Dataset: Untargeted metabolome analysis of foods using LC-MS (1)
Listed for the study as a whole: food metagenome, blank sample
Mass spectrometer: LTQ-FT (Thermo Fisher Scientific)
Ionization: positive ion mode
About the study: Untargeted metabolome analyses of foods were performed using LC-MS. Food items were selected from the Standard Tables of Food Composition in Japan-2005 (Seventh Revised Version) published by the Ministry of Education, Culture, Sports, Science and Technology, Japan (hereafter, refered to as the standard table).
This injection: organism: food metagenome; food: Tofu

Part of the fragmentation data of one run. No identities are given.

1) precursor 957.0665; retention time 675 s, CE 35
461.3581 (57), 689.2855 (28), 719.4886 (30), 745.1404 (50), 748.8812 (18), 750.2446 (32), 816.1743 (41), 864.8001 (88), 873.1144 (67), 910.9099 (100)

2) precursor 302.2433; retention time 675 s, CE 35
243.1694 (100)

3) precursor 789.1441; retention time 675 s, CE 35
287.4593 (19), 625.9576 (19), 744.1050 (100), 749.4283 (67)

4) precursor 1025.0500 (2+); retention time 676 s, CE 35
1937.7230 (24), 1941.9967 (29), 1967.9299 (100), 1969.3616 (32), 1981.4720 (84), 1988.7864 (95), 1992.2937 (33), 1993.1376 (33), 1994.2631 (95), 1999.2665 (77)

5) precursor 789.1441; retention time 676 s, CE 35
705.2311 (15), 706.2704 (10), 707.2768 (22), 744.1335 (44), 745.1227 (100)

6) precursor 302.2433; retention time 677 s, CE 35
243.1599 (100)

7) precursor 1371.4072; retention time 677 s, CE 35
912.4514 (21), 922.3918 (100), 1044.6021 (63), 1169.7754 (15)

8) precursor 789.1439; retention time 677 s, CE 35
698.9587 (16), 717.2690 (39), 744.3557 (100), 747.3644 (20), 772.1203 (11)

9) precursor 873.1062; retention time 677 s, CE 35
619.0369 (24), 705.1172 (100), 857.6567 (38)

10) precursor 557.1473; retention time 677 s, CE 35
335.8845 (83), 451.1484 (45), 483.0583 (59), 509.8088 (31), 521.0102 (100)

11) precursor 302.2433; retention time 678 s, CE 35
243.1581 (100)

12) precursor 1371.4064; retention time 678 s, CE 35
400.2245 (19), 517.1569 (100), 1180.6693 (38)

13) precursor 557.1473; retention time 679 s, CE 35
243.1179 (100), 395.2039 (33), 447.1981 (65), 511.1086 (72)

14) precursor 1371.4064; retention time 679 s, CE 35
1371.4006 (100)

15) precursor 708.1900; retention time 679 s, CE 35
543.2442 (12), 544.5106 (25), 545.2413 (100), 546.2474 (25)

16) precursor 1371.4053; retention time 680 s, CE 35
893.9407 (100), 1226.3392 (21), 1292.8127 (94)

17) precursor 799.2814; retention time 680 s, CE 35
799.0401 (100)

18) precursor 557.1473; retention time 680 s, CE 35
354.1384 (100), 395.2661 (39)

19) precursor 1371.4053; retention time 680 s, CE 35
915.1782 (100)

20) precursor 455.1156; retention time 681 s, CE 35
293.1441 (100), 317.2665 (42)

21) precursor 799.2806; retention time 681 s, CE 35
253.0404 (5), 295.0620 (5), 325.0628 (40), 342.8992 (13), 450.5493 (3), 457.3034 (4), 486.7877 (100), 619.1133 (7), 637.0513 (98), 637.7272 (2)

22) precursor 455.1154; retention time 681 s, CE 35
293.1183 (100), 348.8884 (48), 381.1140 (22)

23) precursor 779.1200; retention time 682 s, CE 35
705.2531 (100), 743.2321 (3)

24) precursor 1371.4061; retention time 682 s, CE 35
641.5109 (100), 1327.4958 (66)

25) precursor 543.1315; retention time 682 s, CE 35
363.0814 (7), 381.0707 (100)

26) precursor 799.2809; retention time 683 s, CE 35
271.2437 (4), 295.2340 (6), 324.7097 (43), 325.3839 (6), 342.9123 (9), 404.1180 (2), 486.9293 (100), 504.3138 (6), 504.9421 (18), 637.1192 (80)

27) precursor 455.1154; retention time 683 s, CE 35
206.4403 (31), 293.0408 (100), 393.0053 (51)

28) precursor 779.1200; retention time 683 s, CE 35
705.2453 (100), 743.2284 (3)

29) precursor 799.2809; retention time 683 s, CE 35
293.7823 (10), 295.0499 (8), 324.9542 (82), 325.9290 (38), 343.0186 (23), 344.1053 (9), 486.8079 (100), 487.8082 (37), 637.1053 (25), 638.1367 (50)

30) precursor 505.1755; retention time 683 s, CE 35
431.2855 (100), 488.1109 (53)
